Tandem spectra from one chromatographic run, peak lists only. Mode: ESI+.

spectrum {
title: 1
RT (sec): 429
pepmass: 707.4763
158.9702 | 0.750
184.0790 | 1.000
200.9520 | 0.785
226.9523 | 0.785
249.1713 | 0.982
285.0193 | 0.839
330.9203 | 0.804
339.2810 | 0.714
347.8907 | 0.893
353.2157 | 0.964
373.0323 | 0.768
379.2386 | 0.804
379.9132 | 0.804
399.2695 | 0.893
400.8936 | 0.714
403.4078 | 0.696
443.0365 | 0.929
455.0723 | 0.875
464.8419 | 0.839
489.2333 | 0.911
513.8694 | 0.875
527.7852 | 0.946
552.8704 | 0.893
593.2637 | 0.893
594.2045 | 0.857
644.2922 | 0.893
665.8167 | 0.696
687.2878 | 0.785
}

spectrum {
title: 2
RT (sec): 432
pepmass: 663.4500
111.0104 | 0.229
138.8378 | 0.172
175.9545 | 0.344
184.0759 | 1.000
216.1765 | 0.248
218.0855 | 0.408
265.1035 | 0.363
277.1322 | 0.331
319.2308 | 0.306
325.9040 | 0.248
333.2343 | 0.280
338.1934 | 0.267
350.2000 | 0.331
352.3708 | 0.185
371.2320 | 0.229
377.2339 | 0.159
396.2493 | 0.338
399.1942 | 0.261
399.2220 | 0.350
414.0985 | 0.299
474.1217 | 0.229
483.3705 | 0.140
489.2469 | 0.229
509.2786 | 0.287
510.1187 | 0.197
527.8312 | 0.255
557.8656 | 0.236
597.2894 | 0.331
}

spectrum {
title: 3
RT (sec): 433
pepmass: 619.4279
134.1070 | 0.132
161.0195 | 0.088
267.1264 | 0.092
298.9099 | 0.077
311.9589 | 0.081
327.1702 | 0.086
327.9337 | 0.096
337.2356 | 0.090
340.8818 | 0.088
349.1769 | 0.086
350.1891 | 0.075
355.2123 | 0.075
355.2423 | 0.118
385.8602 | 0.096
385.9228 | 0.081
394.1884 | 0.081
397.8557 | 0.068
399.2344 | 0.132
403.1688 | 0.137
415.2418 | 0.086
422.8517 | 0.128
461.3267 | 0.068
474.3563 | 0.098
477.2604 | 0.079
536.6470 | 0.086
574.3199 | 0.102
617.0963 | 0.085
619.4370 | 1.000
}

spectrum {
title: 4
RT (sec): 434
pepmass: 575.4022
106.9488 | 0.953
158.9626 | 0.734
178.0539 | 0.672
200.9575 | 1.000
237.1223 | 0.672
238.1285 | 0.906
262.9141 | 0.921
263.1658 | 0.547
269.8585 | 1.000
279.1531 | 0.609
299.9113 | 0.874
305.9103 | 0.812
311.2485 | 0.812
347.8906 | 0.516
359.2513 | 0.796
392.3248 | 0.640
394.3298 | 0.656
415.1719 | 0.765
445.2928 | 0.468
464.3827 | 0.640
471.2352 | 0.437
475.3093 | 0.609
488.3311 | 0.625
491.1895 | 0.937
517.2764 | 0.531
559.1583 | 0.500
565.7187 | 0.422
569.3314 | 0.812
}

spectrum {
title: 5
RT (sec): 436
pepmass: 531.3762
56.0259 | 0.356
139.1190 | 1.000
146.0936 | 0.891
150.1286 | 0.576
153.0000 | 0.822
158.9624 | 0.685
183.0622 | 0.658
243.0890 | 0.507
255.8975 | 0.891
262.9331 | 0.589
270.9151 | 0.425
332.1990 | 0.754
383.2247 | 0.548
401.2675 | 0.548
418.8574 | 0.534
428.2570 | 0.548
446.4605 | 0.342
452.8623 | 0.274
457.3754 | 0.452
471.1353 | 0.562
494.2591 | 0.507
495.3259 | 0.754
528.3696 | 0.288
528.7128 | 0.576
529.2783 | 0.411
529.3124 | 0.425
529.3734 | 0.891
529.4302 | 0.576
}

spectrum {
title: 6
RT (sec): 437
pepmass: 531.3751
109.0293 | 0.541
109.1020 | 0.635
145.0541 | 0.573
158.9626 | 0.489
200.9491 | 0.396
201.9433 | 0.552
226.9459 | 0.469
240.8418 | 0.406
243.9464 | 0.500
246.1615 | 0.583
262.9154 | 1.000
289.1566 | 0.500
300.0078 | 0.500
310.3083 | 0.573
331.9673 | 0.469
343.2551 | 0.541
350.8591 | 0.625
385.2811 | 0.677
392.1356 | 0.521
393.8163 | 0.697
398.2361 | 0.458
404.3156 | 0.562
443.3296 | 0.416
473.2939 | 0.396
486.3717 | 0.552
496.1242 | 0.437
516.3625 | 0.541
527.9633 | 0.521
}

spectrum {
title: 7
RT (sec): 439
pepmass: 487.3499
153.0593 | 0.571
158.0407 | 0.583
163.0128 | 0.643
226.1376 | 0.381
282.8998 | 0.643
288.9300 | 0.357
297.0645 | 0.655
311.1328 | 0.488
315.1475 | 0.298
316.0597 | 0.833
320.8006 | 0.452
325.9037 | 0.429
353.2041 | 0.500
367.1953 | 0.738
368.1858 | 0.488
381.2099 | 0.607
385.2031 | 0.393
385.2617 | 0.488
401.2682 | 0.583
403.2841 | 1.000
404.2706 | 0.452
404.3052 | 0.536
419.2085 | 0.381
434.9847 | 0.345
442.3163 | 0.381
448.2460 | 0.369
458.7690 | 0.310
485.3936 | 0.548
}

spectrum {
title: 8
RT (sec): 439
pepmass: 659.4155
135.0441 | 0.248
135.0741 | 0.153
158.9677 | 0.279
215.1359 | 0.187
253.1009 | 0.146
259.9346 | 0.153
292.9082 | 0.122
329.2093 | 0.160
330.8624 | 0.190
333.2414 | 0.119
351.1985 | 0.146
353.1293 | 0.143
353.2080 | 1.000
354.2030 | 0.299
355.2033 | 0.136
369.9138 | 0.184
388.8638 | 0.143
406.8647 | 0.180
474.3467 | 0.129
477.8467 | 0.126
479.7758 | 0.116
483.8778 | 0.173
522.1778 | 0.112
529.8445 | 0.116
532.0916 | 0.150
595.3985 | 0.136
597.4106 | 0.194
599.3481 | 0.190
}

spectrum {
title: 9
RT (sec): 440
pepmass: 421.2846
102.9773 | 0.086
128.9534 | 0.120
137.0590 | 0.094
147.0418 | 0.104
149.0239 | 0.106
158.9678 | 0.073
163.1552 | 0.133
168.8524 | 0.135
184.0683 | 0.131
204.1128 | 0.129
248.9076 | 0.108
265.1618 | 0.114
273.0753 | 0.110
279.0503 | 0.129
282.9233 | 0.116
327.8324 | 0.118
329.1561 | 0.098
332.1838 | 0.165
363.2914 | 0.084
375.2882 | 0.096
379.1186 | 0.080
387.2722 | 0.090
403.2810 | 1.000
403.8878 | 0.076
404.0598 | 0.094
404.2830 | 0.335
405.2869 | 0.112
419.3064 | 0.114
}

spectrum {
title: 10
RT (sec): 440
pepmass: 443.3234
121.9725 | 0.900
124.0827 | 0.916
127.0374 | 1.000
131.0842 | 0.783
145.0303 | 0.566
177.0331 | 0.517
179.1045 | 1.000
203.0196 | 0.566
214.9171 | 0.983
220.9219 | 0.700
261.1264 | 0.817
271.1745 | 0.883
274.9036 | 0.716
276.2350 | 0.750
278.9107 | 0.600
282.1071 | 1.000
287.1231 | 0.817
306.1682 | 0.583
308.9113 | 0.550
321.1608 | 0.850
388.2872 | 0.617
404.8603 | 0.833
406.2831 | 0.883
415.2898 | 0.750
420.2687 | 0.767
425.2773 | 0.866
437.1791 | 0.733
441.2331 | 0.533
}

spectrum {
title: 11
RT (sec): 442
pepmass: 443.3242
133.0994 | 1.000
151.0448 | 0.597
166.0661 | 0.612
175.0345 | 0.507
177.0492 | 0.985
184.0631 | 0.865
198.9711 | 0.687
217.0348 | 0.612
219.1391 | 0.657
236.9205 | 0.701
247.1558 | 0.925
252.1049 | 0.761
252.9145 | 0.492
256.1116 | 0.940
277.0826 | 0.672
280.9220 | 0.806
285.9780 | 0.597
315.0172 | 0.791
325.1681 | 0.731
329.0843 | 0.731
331.1127 | 0.477
331.2576 | 0.761
355.1747 | 0.731
374.2715 | 0.537
387.2413 | 0.433
393.2484 | 0.776
403.1286 | 0.701
441.2879 | 0.582
}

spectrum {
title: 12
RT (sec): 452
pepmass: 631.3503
121.1014 | 0.380
133.1013 | 0.345
135.1137 | 0.651
145.1001 | 0.334
147.1160 | 0.439
149.0950 | 0.449
157.0987 | 0.575
159.1142 | 0.321
169.1023 | 0.436
171.1168 | 0.390
173.0961 | 0.334
199.1432 | 0.477
210.1362 | 0.463
211.1497 | 1.000
221.1313 | 0.362
223.1447 | 0.938
226.1641 | 0.404
237.1680 | 0.641
247.1478 | 0.387
259.1582 | 0.348
263.1028 | 0.415
267.1288 | 0.334
277.1960 | 0.390
287.1731 | 0.401
293.1782 | 0.328
307.1771 | 0.477
319.2021 | 0.592
553.3301 | 0.554
}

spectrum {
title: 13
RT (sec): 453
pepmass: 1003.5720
120.0523 | 0.041
137.0261 | 0.036
164.0802 | 0.124
165.0859 | 0.038
181.0793 | 0.059
191.0944 | 0.036
193.0847 | 0.081
194.0798 | 0.039
207.1000 | 0.044
214.1296 | 0.048
215.1389 | 0.172
216.1469 | 0.035
226.9579 | 0.039
232.1395 | 0.060
244.1015 | 0.043
245.1102 | 0.068
246.1163 | 0.042
355.2207 | 0.188
355.7589 | 0.041
356.2308 | 0.111
371.2119 | 0.042
373.2334 | 1.000
373.7430 | 0.040
374.2361 | 0.214
629.0110 | 0.039
653.3425 | 0.105
653.4209 | 0.042
654.3535 | 0.048
}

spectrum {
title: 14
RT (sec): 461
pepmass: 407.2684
104.1073 | 0.431
107.0889 | 0.342
109.1021 | 0.586
123.0850 | 0.390
140.9633 | 0.407
168.1059 | 0.382
171.0369 | 0.366
185.1391 | 0.390
217.1606 | 0.285
218.1560 | 0.431
221.1556 | 0.325
222.0651 | 0.415
242.9281 | 0.309
248.1954 | 0.374
259.2036 | 0.431
281.1727 | 0.716
282.1773 | 0.382
295.1463 | 1.000
296.1605 | 0.813
297.1541 | 0.423
309.2157 | 0.407
327.2993 | 0.268
341.2415 | 0.342
343.2296 | 0.268
347.2453 | 0.455
369.1718 | 0.342
402.9564 | 0.309
405.3009 | 0.317
}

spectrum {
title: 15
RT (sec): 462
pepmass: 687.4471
90.9775 | 0.128
127.0935 | 0.095
150.9786 | 0.097
184.0710 | 0.107
237.1133 | 0.118
243.9466 | 0.125
249.1808 | 0.166
262.9183 | 0.105
279.8853 | 0.146
318.1116 | 0.130
355.0168 | 0.174
355.1068 | 0.164
355.2233 | 1.000
355.2794 | 0.143
356.2246 | 0.343
372.9055 | 0.125
414.8763 | 0.110
415.8822 | 0.115
418.8846 | 0.102
435.1758 | 0.087
445.2134 | 0.107
464.8721 | 0.087
499.1523 | 0.095
513.8516 | 0.110
574.8201 | 0.102
589.8032 | 0.143
623.1713 | 0.092
685.4163 | 0.090
}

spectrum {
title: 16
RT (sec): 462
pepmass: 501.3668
117.0494 | 0.117
146.9226 | 0.108
153.0914 | 0.126
158.9678 | 0.133
161.1355 | 0.105
197.0554 | 0.117
198.9765 | 0.101
206.9344 | 0.050
224.0953 | 0.146
226.9542 | 0.165
288.9098 | 0.142
301.1398 | 0.078
354.0613 | 0.060
355.2306 | 0.087
367.1479 | 0.082
445.2764 | 0.087
463.1787 | 0.105
471.3078 | 0.053
472.3120 | 0.073
473.3289 | 0.096
485.3105 | 0.076
499.3301 | 0.137
499.3791 | 0.053
499.4502 | 0.041
499.7883 | 0.055
501.3709 | 1.000
}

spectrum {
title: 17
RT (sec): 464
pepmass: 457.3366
109.1042 | 0.956
110.1043 | 0.853
189.0124 | 0.441
201.1580 | 0.412
236.9203 | 0.808
255.0964 | 1.000
261.1425 | 0.529
262.1307 | 0.691
272.0896 | 0.603
278.9140 | 0.603
279.2165 | 0.779
321.2072 | 0.544
329.2428 | 0.485
330.8951 | 0.764
335.1952 | 0.544
349.2247 | 0.544
369.2597 | 0.750
370.2700 | 0.485
415.1722 | 0.676
419.2901 | 0.706
434.1966 | 0.559
441.2080 | 0.706
454.4485 | 0.265
455.2210 | 0.368
455.7538 | 0.603
}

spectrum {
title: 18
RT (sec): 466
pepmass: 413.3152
98.9779 | 0.133
121.1042 | 0.147
150.1288 | 0.113
159.0078 | 0.140
162.9442 | 0.123
204.9352 | 0.093
212.9434 | 0.145
217.1136 | 0.118
221.0549 | 0.157
221.1525 | 0.162
221.9286 | 0.106
279.1233 | 0.091
282.1839 | 0.108
286.9645 | 0.150
295.1878 | 0.052
297.2669 | 0.118
304.1620 | 0.155
313.2073 | 0.081
331.2100 | 0.091
336.2160 | 0.096
355.1216 | 0.079
367.2126 | 0.076
367.2812 | 0.152
371.1741 | 0.147
393.8242 | 0.059
396.3480 | 0.088
413.3206 | 1.000
}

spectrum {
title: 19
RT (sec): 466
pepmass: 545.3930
184.0790 | 0.081
220.9365 | 0.160
225.1122 | 0.094
226.9463 | 0.081
233.0823 | 0.097
235.0156 | 0.081
252.8951 | 0.152
274.9892 | 0.102
278.2130 | 0.136
283.0102 | 0.102
292.8877 | 0.092
334.1538 | 0.134
334.1938 | 0.139
335.1914 | 0.118
347.1858 | 0.065
353.2639 | 0.097
362.9234 | 0.162
374.2169 | 0.141
431.3025 | 0.118
459.3744 | 0.094
487.3818 | 0.076
489.4005 | 0.120
493.8307 | 0.097
499.4055 | 0.105
529.2628 | 0.065
542.2990 | 0.079
543.4165 | 0.128
545.3995 | 1.000
}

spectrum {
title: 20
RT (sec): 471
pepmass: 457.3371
148.9901 | 0.816
182.9606 | 0.616
184.9742 | 0.650
194.9327 | 0.317
195.0300 | 0.583
219.1156 | 0.783
225.9137 | 0.816
231.1000 | 0.450
259.1336 | 0.749
281.1157 | 1.000
293.0894 | 0.567
309.9376 | 0.433
313.1658 | 0.567
319.1495 | 0.567
330.1323 | 0.650
398.2608 | 0.600
399.2941 | 0.733
402.2743 | 0.433
441.3216 | 0.933
442.3884 | 0.799
449.9972 | 0.616
}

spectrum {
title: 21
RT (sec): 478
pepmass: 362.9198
107.0870 | 0.496
123.0764 | 0.385
133.1064 | 0.496
140.1142 | 0.368
149.0266 | 0.385
151.1061 | 0.556
158.9657 | 0.795
168.9303 | 0.479
179.1432 | 1.000
191.1501 | 0.444
193.1668 | 0.427
207.1095 | 0.547
214.9291 | 0.393
224.9276 | 0.402
225.0799 | 0.393
240.0524 | 0.385
275.2011 | 0.402
291.2253 | 0.444
292.2450 | 0.513
293.2495 | 0.521
303.2576 | 0.504
306.2593 | 0.539
307.1445 | 0.504
321.2363 | 0.393
331.2723 | 0.864
346.1602 | 0.513
360.3621 | 0.453
361.2459 | 0.556
}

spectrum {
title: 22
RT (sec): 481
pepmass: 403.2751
123.0806 | 0.058
125.0000 | 0.067
159.1108 | 0.047
180.1501 | 0.047
193.0890 | 0.049
200.9577 | 0.060
203.1019 | 0.067
209.1159 | 0.050
215.1397 | 0.065
227.0274 | 0.060
233.1158 | 0.054
273.1395 | 0.045
274.1440 | 0.048
275.1710 | 0.062
307.2263 | 0.070
313.1794 | 0.071
345.2826 | 0.053
351.1315 | 0.050
358.2603 | 0.047
363.2569 | 0.083
363.2913 | 0.229
364.2914 | 0.087
365.3047 | 0.049
385.2710 | 1.000
386.2685 | 0.466
387.2861 | 0.100
388.2759 | 0.058
403.2800 | 0.127
}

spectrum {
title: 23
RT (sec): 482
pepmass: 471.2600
151.0789 | 0.123
162.1400 | 0.086
198.9484 | 0.083
210.9213 | 0.146
334.2013 | 0.113
353.2604 | 0.093
355.8085 | 0.071
358.1924 | 0.121
363.2953 | 0.101
371.1705 | 0.078
381.7309 | 0.065
382.8126 | 0.088
384.1533 | 0.108
384.7503 | 0.055
385.2695 | 1.000
386.2803 | 0.139
386.3720 | 0.058
387.2762 | 0.134
387.9658 | 0.141
403.2792 | 0.396
403.3640 | 0.103
404.2879 | 0.350
405.2769 | 0.083
409.2288 | 0.091
417.1901 | 0.088
451.2300 | 0.118
455.2338 | 0.131
468.4275 | 0.083
}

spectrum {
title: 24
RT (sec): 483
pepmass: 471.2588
118.0745 | 0.147
129.9913 | 0.134
165.0521 | 0.157
184.0685 | 0.120
200.0646 | 0.058
200.9505 | 0.249
235.0069 | 0.104
251.0475 | 0.141
321.2789 | 0.039
328.0959 | 0.051
361.1821 | 0.074
363.1743 | 0.127
363.2995 | 0.097
379.0958 | 0.055
385.1998 | 0.124
385.2697 | 1.000
386.2711 | 0.224
386.3568 | 0.060
403.2854 | 0.489
403.3525 | 0.113
404.2815 | 0.230
410.9218 | 0.071
413.2616 | 0.094
426.3168 | 0.071
429.2722 | 0.090
}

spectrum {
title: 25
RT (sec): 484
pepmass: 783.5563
158.9630 | 0.101
184.0713 | 0.085
226.9489 | 0.201
243.9376 | 0.083
262.9243 | 0.088
264.9321 | 0.083
281.9404 | 0.116
304.9163 | 0.083
345.2572 | 0.072
363.3033 | 0.085
385.2609 | 0.112
403.2807 | 1.000
404.2794 | 0.354
405.3495 | 0.076
407.2732 | 0.118
407.7156 | 0.070
424.8922 | 0.072
444.9411 | 0.112
467.8597 | 0.074
472.9226 | 0.094
480.7973 | 0.072
496.8835 | 0.074
511.1491 | 0.096
578.8646 | 0.077
605.4254 | 0.120
618.8476 | 0.077
624.8027 | 0.099
655.2559 | 0.076
}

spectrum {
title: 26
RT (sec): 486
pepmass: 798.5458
158.9631 | 0.143
184.0735 | 1.000
265.9537 | 0.146
269.9999 | 0.106
280.9058 | 0.155
372.8955 | 0.112
380.2247 | 0.120
390.8060 | 0.109
393.9321 | 0.135
398.8929 | 0.100
402.2626 | 0.115
403.2891 | 0.132
419.2627 | 0.112
432.9296 | 0.123
443.2179 | 0.169
457.9778 | 0.106
460.8614 | 0.123
504.8118 | 0.149
577.8505 | 0.115
586.8167 | 0.158
591.4152 | 0.140
651.8682 | 0.106
728.4316 | 0.106
751.8419 | 0.115
760.8507 | 0.126
779.5570 | 0.129
787.7409 | 0.103
796.5493 | 0.166
}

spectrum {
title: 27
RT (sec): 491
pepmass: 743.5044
158.9666 | 0.100
194.9348 | 0.087
201.9544 | 0.091
213.0361 | 0.099
221.1670 | 0.117
226.9520 | 0.099
243.9368 | 0.085
282.8960 | 0.078
288.9160 | 0.081
310.9182 | 0.112
335.2493 | 0.078
336.9329 | 0.218
337.9253 | 0.078
382.4423 | 0.104
382.8313 | 0.119
383.2534 | 1.000
384.2531 | 0.301
385.2259 | 0.106
385.2546 | 0.116
386.4651 | 0.078
403.2793 | 0.078
404.9245 | 0.083
407.9728 | 0.093
427.8495 | 0.083
446.9400 | 0.106
465.0986 | 0.078
472.9061 | 0.144
640.8809 | 0.089
}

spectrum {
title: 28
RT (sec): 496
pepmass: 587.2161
158.9620 | 0.098
174.9345 | 0.076
193.0810 | 0.118
200.9552 | 0.098
226.9483 | 0.158
235.0039 | 0.105
261.1171 | 0.085
301.2130 | 0.096
319.2027 | 0.080
368.1559 | 0.080
386.1965 | 0.118
419.2581 | 0.073
420.2639 | 0.098
451.2729 | 0.073
464.3494 | 0.076
488.7369 | 0.074
499.2019 | 0.071
500.2340 | 0.122
511.2074 | 0.151
527.2330 | 0.174
528.2229 | 0.103
543.2404 | 0.178
544.2324 | 0.156
554.8666 | 0.083
561.2274 | 0.076
562.7135 | 0.142
571.4097 | 0.085
587.2241 | 1.000
}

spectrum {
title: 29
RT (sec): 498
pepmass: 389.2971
46.0519 | 0.134
95.0882 | 0.117
108.0892 | 0.119
109.0666 | 0.218
121.1019 | 0.115
123.0804 | 0.390
135.0815 | 0.137
135.1209 | 0.112
142.0978 | 0.117
149.0938 | 0.200
159.1194 | 0.126
167.1376 | 0.123
173.1180 | 0.159
175.1462 | 0.196
177.1249 | 0.214
179.1433 | 1.000
180.1485 | 0.128
189.1307 | 0.141
189.1580 | 0.117
191.1449 | 0.139
199.1471 | 0.112
205.1656 | 0.112
206.1633 | 0.126
266.1129 | 0.130
281.1261 | 0.126
287.2420 | 0.128
336.2245 | 0.119
337.2726 | 0.115
}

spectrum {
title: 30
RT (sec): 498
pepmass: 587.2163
176.9992 | 0.349
178.1183 | 0.460
181.0787 | 0.468
293.2124 | 0.437
301.2132 | 0.349
385.2668 | 0.270
429.2771 | 0.333
451.2820 | 0.318
454.2081 | 0.310
455.2309 | 0.310
482.2435 | 0.294
485.2243 | 0.524
500.2303 | 1.000
511.2087 | 0.453
512.2039 | 0.397
512.2393 | 0.460
513.2082 | 0.333
513.2623 | 0.333
515.2435 | 0.333
517.6133 | 0.381
519.2513 | 0.310
519.3852 | 0.302
528.2031 | 0.278
529.2141 | 0.310
543.2468 | 0.611
544.2427 | 0.611
553.2326 | 0.381
559.2385 | 0.500
}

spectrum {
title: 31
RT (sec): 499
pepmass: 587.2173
107.9620 | 0.150
158.9634 | 0.189
190.9301 | 0.098
226.9498 | 0.106
243.9379 | 0.104
289.9226 | 0.122
301.2162 | 0.086
307.9333 | 0.145
317.1368 | 0.098
368.8130 | 0.096
437.8168 | 0.140
440.2019 | 0.083
476.3306 | 0.155
483.2355 | 0.223
484.2334 | 0.140
485.2335 | 0.130
500.2158 | 0.127
501.2183 | 0.135
509.1827 | 0.155
511.2025 | 0.117
511.2165 | 0.098
514.2360 | 0.098
528.2024 | 0.122
543.2444 | 0.288
544.2485 | 0.174
566.1367 | 0.119
585.3997 | 0.091
587.2243 | 1.000
}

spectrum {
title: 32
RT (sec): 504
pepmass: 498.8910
90.9757 | 0.085
122.0716 | 0.093
149.1382 | 0.101
158.9667 | 0.258
165.0930 | 0.093
184.0685 | 0.085
211.0950 | 0.091
226.9525 | 1.000
230.9305 | 0.102
270.2776 | 0.099
294.9389 | 0.137
301.2264 | 0.104
303.1257 | 0.106
307.1827 | 0.118
327.1341 | 0.101
327.2277 | 0.085
341.1745 | 0.083
347.1345 | 0.093
362.9392 | 0.089
398.9083 | 0.123
429.2856 | 0.104
439.2293 | 0.116
450.8881 | 0.099
488.8864 | 0.097
496.2315 | 0.085
496.8390 | 0.106
497.2552 | 0.095
497.2873 | 0.085
}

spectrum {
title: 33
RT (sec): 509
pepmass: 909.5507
158.9652 | 0.738
226.9512 | 0.513
320.9967 | 0.662
362.8514 | 0.600
362.9209 | 1.000
381.3226 | 0.487
399.9060 | 0.650
411.8900 | 0.750
412.9003 | 0.688
430.9116 | 0.625
432.8456 | 0.462
447.8984 | 0.812
459.2039 | 0.688
481.2111 | 0.537
491.8736 | 0.563
498.9254 | 0.587
499.8994 | 0.637
500.9099 | 0.637
566.9077 | 0.462
571.3705 | 0.612
575.4021 | 0.637
590.9152 | 0.600
621.3839 | 0.450
633.1117 | 0.537
638.9940 | 0.487
674.7974 | 0.550
758.5118 | 0.587
772.8570 | 0.650
}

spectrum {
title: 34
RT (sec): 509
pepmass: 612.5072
134.9978 | 0.398
158.9652 | 0.481
177.1628 | 0.222
181.0888 | 0.315
195.1705 | 0.852
200.9517 | 0.444
206.9343 | 0.324
226.9557 | 0.528
239.2410 | 0.565
257.2441 | 1.000
288.9164 | 0.222
290.1355 | 0.417
297.2084 | 0.769
326.8925 | 0.472
331.1919 | 0.546
336.9354 | 0.472
341.2634 | 0.380
356.2852 | 0.352
359.2100 | 0.444
374.2863 | 0.361
381.2099 | 0.593
395.8965 | 0.398
398.9037 | 0.620
415.3059 | 0.370
431.3604 | 0.296
498.2988 | 0.278
591.4329 | 0.241
609.3235 | 0.269
}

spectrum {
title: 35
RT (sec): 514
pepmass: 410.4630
140.9490 | 1.000
150.1263 | 0.247
163.9491 | 0.780
165.0978 | 0.780
186.2209 | 0.466
191.9346 | 0.630
214.2522 | 0.630
244.2915 | 0.931
245.2131 | 0.973
265.3204 | 0.370
341.1677 | 0.616
366.1988 | 0.507
371.1472 | 0.479
371.1779 | 0.575
}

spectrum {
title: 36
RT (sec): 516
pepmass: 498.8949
90.9735 | 0.131
158.9619 | 0.386
179.0510 | 0.198
183.9736 | 0.183
191.9732 | 0.149
222.0678 | 0.141
226.9502 | 1.000
227.9626 | 0.121
267.1257 | 0.111
294.9333 | 0.146
333.2447 | 0.109
341.1822 | 0.129
342.1828 | 0.092
362.9118 | 0.109
365.3042 | 0.111
365.9359 | 0.124
370.1547 | 0.131
413.3166 | 0.149
418.2348 | 0.104
423.3541 | 0.097
427.2161 | 0.092
431.2898 | 0.129
431.3188 | 0.126
433.2842 | 0.126
463.7523 | 0.114
483.3216 | 0.099
496.5762 | 0.146
497.2771 | 0.111
}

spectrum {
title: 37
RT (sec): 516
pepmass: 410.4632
184.0734 | 1.000
186.2220 | 0.448
211.1205 | 0.460
255.2168 | 0.483
270.3129 | 0.448
281.1716 | 0.437
322.9783 | 0.287
327.0252 | 0.264
406.0859 | 0.195
407.6675 | 0.310
408.9343 | 0.575
}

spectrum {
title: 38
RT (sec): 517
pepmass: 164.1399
93.0715 | 0.194
107.0764 | 0.124
117.0600 | 0.144
120.0786 | 0.429
134.0947 | 0.432
135.1049 | 1.000
146.0967 | 0.200
148.1165 | 0.153
149.1208 | 0.226
164.1386 | 0.177
}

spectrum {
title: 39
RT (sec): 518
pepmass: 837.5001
156.0975 | 0.252
184.0765 | 0.519
226.9510 | 0.947
270.9807 | 0.262
294.9340 | 0.386
359.8963 | 0.243
362.9249 | 0.809
371.1546 | 0.238
420.8925 | 0.229
425.2889 | 0.257
425.9063 | 0.271
430.9164 | 1.000
431.3149 | 0.624
431.9104 | 0.257
451.8848 | 0.219
453.1760 | 0.219
453.2184 | 0.233
466.5420 | 0.219
481.8699 | 0.271
510.8732 | 0.252
522.3306 | 0.219
566.8975 | 0.319
638.8373 | 0.224
647.3765 | 0.243
687.0052 | 0.233
770.8987 | 0.248
777.5381 | 0.243
835.5529 | 0.352
}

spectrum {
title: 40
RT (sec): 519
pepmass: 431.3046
90.9773 | 0.186
133.0945 | 0.124
150.1214 | 0.118
158.9636 | 1.000
159.9678 | 0.113
160.9106 | 0.073
162.9390 | 0.096
222.1390 | 0.155
223.0892 | 0.090
226.9534 | 0.220
235.1741 | 0.099
263.1270 | 0.169
301.1567 | 0.127
354.2744 | 0.135
362.2373 | 0.158
375.2107 | 0.130
377.2334 | 0.197
383.3341 | 0.130
391.1745 | 0.118
391.3162 | 0.146
397.1921 | 0.115
402.2691 | 0.124
403.2836 | 0.104
413.3018 | 0.206
414.3039 | 0.344
420.2356 | 0.068
429.3073 | 0.256
431.2986 | 0.248
}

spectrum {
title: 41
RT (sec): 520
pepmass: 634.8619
158.9601 | 0.151
170.9768 | 0.157
194.9071 | 0.113
211.0916 | 0.135
226.9493 | 1.000
226.9843 | 0.219
230.9299 | 0.144
280.8881 | 0.138
288.9264 | 0.103
357.1720 | 0.232
358.1694 | 0.138
360.8826 | 0.125
362.9194 | 0.138
385.2340 | 0.110
413.2398 | 0.176
430.9138 | 0.113
431.3105 | 0.182
437.1662 | 0.110
461.3127 | 0.129
498.2096 | 0.135
508.2723 | 0.129
520.4904 | 0.163
617.4557 | 0.147
625.2540 | 0.204
629.1964 | 0.151
631.4198 | 0.113
631.5748 | 0.163
632.4504 | 0.182
}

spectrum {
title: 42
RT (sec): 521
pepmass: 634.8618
119.0864 | 0.146
158.9654 | 0.273
226.9485 | 1.000
227.9429 | 0.146
239.9596 | 0.164
264.9221 | 0.088
275.2007 | 0.091
289.1569 | 0.151
291.2079 | 0.100
294.9407 | 0.158
347.2788 | 0.142
357.1650 | 0.155
362.8517 | 0.115
373.8863 | 0.115
384.8714 | 0.161
410.4738 | 0.118
411.7206 | 0.148
424.2233 | 0.121
430.9216 | 0.136
434.8812 | 0.155
446.8864 | 0.100
488.8904 | 0.146
502.8675 | 0.124
531.2889 | 0.100
565.3218 | 0.176
575.4120 | 0.103
598.9102 | 0.164
631.4307 | 0.121
}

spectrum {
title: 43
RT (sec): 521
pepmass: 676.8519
122.0627 | 0.119
129.9861 | 0.132
132.9823 | 0.134
158.9619 | 0.128
200.9526 | 1.000
226.9503 | 0.488
242.9274 | 0.134
265.9593 | 0.250
272.0240 | 0.123
289.1535 | 0.105
336.9278 | 0.255
338.9111 | 0.112
343.2076 | 0.112
366.2449 | 0.136
381.2918 | 0.136
385.2385 | 0.110
404.9285 | 0.105
411.4743 | 0.107
430.9227 | 0.105
485.9071 | 0.119
514.8760 | 0.163
537.4812 | 0.136
549.2922 | 0.103
566.8654 | 0.116
569.8354 | 0.114
642.4176 | 0.125
642.9190 | 0.112
647.0942 | 0.130
}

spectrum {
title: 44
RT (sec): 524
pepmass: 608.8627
135.0538 | 0.114
158.9657 | 0.279
200.9542 | 0.911
201.9610 | 0.100
226.9521 | 0.320
243.9473 | 0.144
249.1941 | 0.116
265.7981 | 0.123
270.9852 | 0.123
277.2057 | 0.126
294.9375 | 0.148
336.9264 | 1.000
337.0105 | 0.169
362.9268 | 0.119
370.1906 | 0.107
371.1830 | 0.112
388.8415 | 0.119
404.9164 | 0.338
405.8310 | 0.100
472.8936 | 0.169
472.9623 | 0.103
479.7730 | 0.135
492.9439 | 0.112
522.3692 | 0.112
532.2402 | 0.119
577.8986 | 0.116
606.4179 | 0.107
607.2999 | 0.130
}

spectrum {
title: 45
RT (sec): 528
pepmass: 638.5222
123.1136 | 0.128
131.0317 | 0.161
135.0047 | 0.188
158.9601 | 0.112
159.9704 | 0.146
175.1447 | 0.122
193.1663 | 0.155
200.9527 | 0.158
226.9546 | 0.146
245.1445 | 0.119
267.2720 | 0.158
279.1863 | 0.128
292.1762 | 0.134
293.9614 | 0.109
294.9449 | 0.140
295.1900 | 0.155
297.1879 | 0.109
303.2879 | 0.115
321.1748 | 0.119
325.1100 | 0.122
335.1658 | 0.195
363.9135 | 0.131
365.1027 | 0.109
375.2493 | 0.167
379.1725 | 0.119
443.9206 | 0.131
635.3265 | 0.115
638.5296 | 1.000
}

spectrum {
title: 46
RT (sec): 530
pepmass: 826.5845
146.9855 | 0.138
158.9654 | 0.098
184.0736 | 1.000
185.0770 | 0.119
186.0665 | 0.090
216.9205 | 0.101
226.9464 | 0.254
282.9471 | 0.090
294.9353 | 0.148
309.2126 | 0.114
336.9139 | 0.108
349.9172 | 0.106
362.9317 | 0.177
378.1508 | 0.153
420.8895 | 0.116
430.9079 | 0.156
510.3798 | 0.151
515.8978 | 0.124
523.8021 | 0.090
552.8384 | 0.095
750.8207 | 0.114
763.4739 | 0.146
794.5129 | 0.106
806.0880 | 0.108
806.9470 | 0.087
809.5967 | 0.146
824.5828 | 0.087
826.5898 | 0.315
}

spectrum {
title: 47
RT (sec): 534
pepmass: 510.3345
158.9678 | 0.769
159.0883 | 0.738
177.1099 | 0.569
184.0738 | 0.861
217.9562 | 0.800
221.1083 | 0.631
226.9489 | 0.461
234.8877 | 0.953
238.9095 | 0.631
243.9498 | 0.738
260.8982 | 0.707
306.8895 | 0.554
309.8741 | 0.677
314.9075 | 0.692
325.1642 | 0.585
335.1516 | 0.431
371.1591 | 0.600
415.3548 | 0.354
423.8094 | 0.431
435.3129 | 0.707
439.3499 | 0.538
440.3422 | 1.000
444.9994 | 0.415
465.2413 | 0.723
507.2864 | 0.600
507.4254 | 0.446
508.2775 | 0.400
508.6006 | 0.631
}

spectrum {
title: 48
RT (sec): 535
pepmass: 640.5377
95.0868 | 0.298
99.0808 | 0.366
141.1263 | 0.273
144.1029 | 0.273
153.1602 | 0.254
172.1107 | 0.263
179.1709 | 0.341
195.1718 | 1.000
200.9491 | 0.249
226.9642 | 0.254
227.1292 | 0.244
249.1555 | 0.278
267.2266 | 0.307
287.2106 | 0.268
296.1991 | 0.307
297.2045 | 0.649
298.2057 | 0.341
333.2594 | 0.283
336.9206 | 0.258
356.2851 | 0.244
369.2671 | 0.307
378.9176 | 0.298
420.8561 | 0.234
467.3896 | 0.239
532.2888 | 0.307
556.9064 | 0.239
635.5223 | 0.268
638.5402 | 0.371
}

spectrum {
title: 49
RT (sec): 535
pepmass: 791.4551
184.0706 | 0.588
226.9488 | 0.356
244.9172 | 0.277
244.9826 | 0.328
265.9659 | 0.249
270.9711 | 0.249
302.9103 | 0.249
311.9265 | 0.316
385.8633 | 0.266
469.9487 | 0.316
472.9173 | 0.305
515.2506 | 0.333
517.2789 | 0.294
518.2817 | 0.249
531.8802 | 0.237
540.8909 | 0.266
567.8792 | 0.260
584.5175 | 0.249
602.8805 | 0.271
605.0863 | 0.260
605.5270 | 0.531
607.5048 | 0.452
645.4796 | 0.266
680.8280 | 0.266
729.4828 | 1.000
730.4850 | 0.498
788.5595 | 0.390
789.5734 | 0.802
}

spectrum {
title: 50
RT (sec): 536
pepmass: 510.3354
76.9467 | 0.360
111.1151 | 0.610
158.9651 | 0.510
164.1097 | 0.480
200.9473 | 1.000
226.9464 | 0.500
236.9814 | 0.410
252.1645 | 0.360
306.8979 | 0.580
309.1840 | 0.400
329.8531 | 0.460
336.9170 | 0.630
351.0827 | 0.500
353.1479 | 0.410
356.9014 | 0.370
373.2589 | 0.490
377.1021 | 0.400
418.4304 | 0.460
440.3577 | 0.410
442.2827 | 0.390
445.3264 | 0.390
453.1382 | 0.500
480.3338 | 0.420
503.8269 | 0.380
507.3486 | 0.380
508.3263 | 0.420
508.3622 | 0.350
508.5686 | 0.530
}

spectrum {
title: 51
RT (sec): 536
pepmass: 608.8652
129.9882 | 0.144
134.9978 | 0.163
135.1157 | 0.147
151.1449 | 0.123
155.0824 | 0.133
158.9651 | 0.149
159.1182 | 0.120
159.9628 | 0.147
175.1514 | 0.211
188.1460 | 0.157
200.9513 | 1.000
212.1513 | 0.133
213.1700 | 0.149
215.1788 | 0.440
230.9209 | 0.160
237.1560 | 0.189
257.1920 | 0.203
261.2291 | 0.131
262.9205 | 0.133
309.2295 | 0.155
334.2483 | 0.128
336.2671 | 0.123
336.9274 | 0.352
351.2617 | 0.136
515.3862 | 0.128
605.1842 | 0.128
607.2741 | 0.168
607.3099 | 0.120
}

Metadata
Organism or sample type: Acropora yongei
MS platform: maXis
Preparation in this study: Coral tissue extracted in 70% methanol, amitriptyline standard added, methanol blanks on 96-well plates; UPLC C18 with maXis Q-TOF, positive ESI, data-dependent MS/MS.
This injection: method: C18 UPLC, positive ESI, maXis Q-TOF; extract: 70% methanol; material: coral tissue extract
Project: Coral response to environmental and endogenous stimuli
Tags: coral, bleaching, growth, ontogeny
